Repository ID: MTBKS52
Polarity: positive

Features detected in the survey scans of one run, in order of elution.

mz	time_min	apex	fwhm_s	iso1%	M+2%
900.642	4.16	1.6e1	4	-	-
584.127	4.16	1.5e1	4	-	-
569.984	4.16	1.3e1	3	-	-
592.119	4.17	4.5e1	4	-	-
330.558	4.17	3.2e1	3	-	-
1693.467	4.17	1.8e1	3	-	-
659.091	4.18	1.4e1	4	-	-
586.297	4.19	1.6e1	2	-	-
141.962	4.19	3.7e1	17	-	-
114.973	4.20	1.2e1	5	-	-
757.232	4.21	2.6e1	5	-	-
156.971	4.21	1.2e1	8	-	-
145.935	4.21	1.2e1	7	-	-
634.227	4.22	2.6e1	2	-	-
110.021	4.22	1.2e1	11	-	-
111.989	4.23	1.3e1	5	-	-
611.173	4.24	3.0e1	5	-	-
112.016	4.24	1.2e1	6	-	-
169.982	4.24	1.1e1	3	-	-
610.265	4.25	1.1e1	4	-	-
599.180	4.28	5.2e1	5	-	-
449.116	4.28	3.5e1	4	-	-
1837.433	4.29	4.6e1	2	-	-
529.044	4.29	3.6e1	4	28	19
325.051	4.29	2.6e1	4	-	-
633.130	4.29	2.3e1	3	-	-
945.155	4.29	1.9e1	3	84	-
619.132	4.29	1.9e1	5	-	-
627.159	4.29	1.0e1	3	-	-
1783.493	4.30	2.7e1	3	-	-
552.314	4.30	2.6e1	2	-	-
1213.289	4.30	1.8e1	3	-	-
653.078	4.30	1.5e1	4	-	-
339.084	4.30	2.2e1	4	-	-
102.019	4.30	1.2e1	3	-	-
577.156	4.33	2.8e1	3	-	-
279.175	4.33	2.1e1	4	-	-
128.957	4.34	4.2e1	8	-	-
112.019	4.35	1.5e1	4	-	-
111.986	4.35	1.4e1	4	-	-
102.015	4.35	1.2e1	3	-	-
130.970	4.36	5.3e1	51	-	-
579.176	4.36	1.4e1	3	-	-
128.954	4.37	4.5e1	38	-	-
130.012	4.37	1.9e1	18	-	-
235.183	4.38	2.7e1	4	-	-
112.018	4.38	1.9e1	5	-	-
115.970	4.38	1.2e1	6	-	-
179.075	4.39	5.2e1	4	-	-
811.122	4.39	2.8e1	3	-	-
812.136	4.39	1.3e1	4	-	-
771.216	4.41	4.6e1	3	-	-
1381.386	4.41	1.4e1	3	-	-
421.072	4.41	1.4e1	4	-	-
177.058	4.41	1.3e1	4	-	-
540.186	4.41	1.0e1	3	-	-
841.125	4.41	3.4e1	3	-	-
840.134	4.41	3.0e1	3	-	-
1271.354	4.41	2.3e1	3	-	-
652.134	4.41	1.7e1	3	-	-
464.138	4.42	5.0e1	3	-	-
628.624	4.42	3.0e1	4	-	-
630.213	4.42	2.1e1	3	-	-
802.192	4.42	1.9e1	4	-	-
647.165	4.43	5.7e1	3	-	-
559.060	4.43	2.8e1	3	-	-
579.174	4.45	5.2e1	3	37	-
579.184	4.47	3.4e1	4	-	-
102.014	4.48	1.6e1	4	-	-
597.183	4.48	1.6e1	8	-	-
736.752	4.49	2.2e1	4	114	-
771.220	4.50	4.2e1	4	-	-
130.969	4.51	5.0e1	2	-	-
678.108	4.51	1.2e1	4	-	-
801.232	4.52	5.6e1	3	-	-
515.239	4.52	1.0e1	3	-	-
685.151	4.53	3.2e1	4	-	-
611.163	4.53	1.5e1	10	-	-
682.140	4.54	2.2e1	3	-	-
117.935	4.54	1.2e1	4	-	-
156.974	4.55	1.3e1	4	-	-
480.214	4.56	1.3e1	3	-	-
169.987	4.56	1.1e1	7	-	-
145.933	4.57	1.4e1	7	-	-
114.973	4.57	1.2e1	6	-	-
496.224	4.57	2.1e1	3	-	-
110.018	4.57	1.6e1	7	-	-
186.961	4.58	3.2e1	26	-	-
609.199	4.58	2.6e1	4	-	-
115.968	4.58	1.7e1	8	-	-
128.954	4.60	5.4e1	20	-	-
158.008	4.61	3.0e1	16	-	-
110.022	4.61	1.4e1	8	-	-
111.987	4.62	1.8e1	4	-	-
347.172	4.63	4.7e1	3	-	-
356.233	4.63	1.9e1	3	-	-
437.994	4.63	1.2e1	5	-	-
312.127	4.64	2.3e1	4	-	-
669.177	4.65	3.4e1	2	-	-
539.240	4.65	3.2e1	2	-	-
543.183	4.65	3.1e1	4	-	-
594.167	4.66	1.8e1	4	-	-
626.176	4.66	1.6e1	4	-	-
609.184	4.67	3.4e1	3	-	-
610.205	4.68	1.1e1	5	-	-
280.062	4.68	1.7e1	3	-	-
360.167	4.69	3.1e1	4	-	-
145.933	4.71	1.5e1	6	-	-
159.968	4.71	1.1e1	6	-	-
169.982	4.73	1.4e1	11	-	-
112.018	4.74	2.0e1	12	-	-
115.967	4.74	1.3e1	6	-	-
578.173	4.74	1.0e1	4	-	-
655.190	4.75	3.4e1	3	-	-
479.130	4.76	2.6e1	5	-	-
100.510	4.76	1.3e1	9	-	-
154.995	4.77	1.1e1	6	-	-
130.971	4.80	5.6e1	23	-	-
141.963	4.81	3.2e1	17	-	-
577.161	4.82	3.7e1	4	43	-
115.969	4.83	1.3e1	4	-	-
159.972	4.83	1.2e1	4	-	-
165.059	4.84	2.2e1	3	-	-
758.362	4.84	1.9e1	3	-	-
854.142	4.85	5.6e1	4	-	-
678.098	4.85	4.1e1	3	-	-
823.217	4.85	3.5e1	4	-	-
804.648	4.85	3.1e1	4	-	-
833.223	4.85	2.7e1	3	-	-
1601.445	4.85	2.0e1	3	-	-
1625.386	4.85	3.2e1	4	-	-
679.104	4.85	3.1e1	3	-	-
1624.384	4.85	1.8e1	3	-	-
783.166	4.85	1.5e1	4	-	-
809.654	4.85	1.4e1	4	-	-
428.574	4.85	1.1e1	3	-	-
839.629	4.85	1.1e1	3	-	-
871.127	4.85	1.0e1	3	-	-
1571.436	4.86	3.3e1	3	-	-
813.182	4.86	2.9e1	5	45	-
841.173	4.86	1.1e1	4	-	-
1595.361	4.87	5.0e1	3	-	-
797.676	4.87	3.4e1	4	92	-
1542.445	4.87	3.1e1	2	-	-
1565.374	4.87	2.4e1	4	-	-
648.087	4.88	3.7e1	4	-	-
413.067	4.88	3.1e1	3	-	-
770.715	4.88	3.0e1	5	-	-
775.533	4.88	1.9e1	3	-	-
414.069	4.88	1.9e1	5	-	-
797.152	4.88	1.6e1	5	-	-
786.206	4.88	1.5e1	3	-	-
141.965	4.89	3.8e1	4	-	-
479.112	4.89	1.3e1	4	-	-
433.106	4.90	1.4e1	3	-	-
386.140	4.90	1.4e1	3	-	-
385.132	4.90	4.9e1	3	-	-
577.167	4.90	3.1e1	3	-	-
596.170	4.91	1.4e1	7	-	-
114.971	4.91	1.1e1	3	-	-
677.215	4.94	2.0e1	2	-	-
112.960	4.95	1.2e1	5	-	-
112.965	4.96	1.2e1	9	-	-
159.971	4.96	1.1e1	5	-	-
594.275	4.98	3.4e1	9	-	-
186.964	4.99	4.5e1	8	-	-
182.196	4.99	3.8e1	4	-	-
672.197	5.01	1.9e1	5	-	-
115.970	5.01	1.8e1	5	-	-
596.177	5.01	1.6e1	4	-	-
510.235	5.02	2.9e1	3	-	-
493.141	5.03	1.8e1	3	-	-
169.984	5.03	1.4e1	4	-	-
609.192	5.06	5.5e1	4	-	-
655.194	5.06	3.0e1	3	-	-
589.201	5.07	2.5e1	3	-	-
610.205	5.07	1.7e1	4	-	-
143.041	5.07	1.2e1	9	-	-
128.955	5.07	5.1e1	18	-	-
112.961	5.07	1.2e1	11	-	-
186.961	5.08	3.5e1	5	-	-
141.963	5.11	4.2e1	18	-	-
111.985	5.11	2.3e1	5	-	-
102.017	5.12	1.9e1	6	-	-
177.056	5.12	1.8e1	2	-	-
115.969	5.12	1.4e1	4	-	-
117.940	5.12	1.1e1	5	-	-
111.520	5.12	1.0e1	5	-	-
100.510	5.12	1.0e1	17	-	-
838.744	5.12	1.1e1	3	-	-
787.212	5.13	1.9e1	3	-	-
552.243	5.13	1.8e1	2	-	-
110.019	5.14	1.7e1	20	-	-
169.983	5.14	1.6e1	6	-	-
154.981	5.14	1.2e1	6	-	-
171.995	5.17	1.4e1	4	-	-
799.190	5.18	1.0e1	6	-	-
588.326	5.18	1.5e1	3	-	-
130.970	5.19	5.4e1	23	-	-
112.018	5.19	2.4e1	12	-	-
